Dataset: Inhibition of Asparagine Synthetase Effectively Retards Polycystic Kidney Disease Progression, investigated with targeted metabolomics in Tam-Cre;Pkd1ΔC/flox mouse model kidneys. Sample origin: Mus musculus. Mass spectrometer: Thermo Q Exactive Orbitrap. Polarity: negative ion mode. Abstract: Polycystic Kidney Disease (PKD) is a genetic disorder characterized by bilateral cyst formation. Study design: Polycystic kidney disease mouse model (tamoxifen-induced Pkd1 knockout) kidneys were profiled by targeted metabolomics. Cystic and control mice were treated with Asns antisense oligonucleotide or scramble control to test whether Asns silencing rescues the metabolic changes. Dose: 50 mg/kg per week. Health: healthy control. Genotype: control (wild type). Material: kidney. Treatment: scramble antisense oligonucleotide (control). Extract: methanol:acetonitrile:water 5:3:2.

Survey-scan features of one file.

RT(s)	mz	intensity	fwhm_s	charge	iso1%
107	305.161	2.2e5	1	-	-
107	215.083	2.2e5	1	-	-
107	375.131	2.2e5	1	-	-
107	200.129	1.8e5	1	-	-
107	421.136	1.7e5	1	-	-
107	342.119	1.6e5	1	-	-
107	435.152	1.4e5	1	-	-
107	505.208	1.4e5	1	-	-
107	159.103	1.4e5	2	-	-
107	270.171	1.3e5	1	-	-
107	193.080	1.3e5	1	-	-
107	378.159	1.2e5	2	-	-
107	225.113	9.7e4	2	-	-
107	525.271	9.1e4	1	-	-
107	332.154	8.9e4	1	-	-
107	451.198	8.7e4	1	-	-
107	213.113	8.2e4	4	-	-
107	425.218	7.6e4	3	-	-
107	541.266	7.3e4	1	-	-
107	278.107	7.2e4	1	-	-
107	128.035	7.2e4	55	-	-
108	431.192	5.3e5	1	1	26
108	296.082	4.5e5	1	-	-
108	535.219	4.5e5	1	1	33
108	365.034	3.9e5	1	-	-
108	273.171	3.2e5	1	-	-
108	405.140	3.1e5	1	-	-
108	404.193	3.1e5	1	-	-
108	286.166	2.9e5	1	-	-
108	274.112	2.9e5	1	-	-
108	134.047	2.9e5	1	-	-
108	399.273	2.8e5	1	-	-
108	385.172	2.8e5	2	-	-
108	391.125	2.7e5	1	-	-
108	507.224	2.4e5	1	-	-
108	331.140	2.0e5	2	-	-
108	290.107	1.9e5	1	-	-
108	290.143	1.6e5	1	-	-
108	413.182	1.5e5	1	-	-
108	315.145	1.4e5	2	-	-
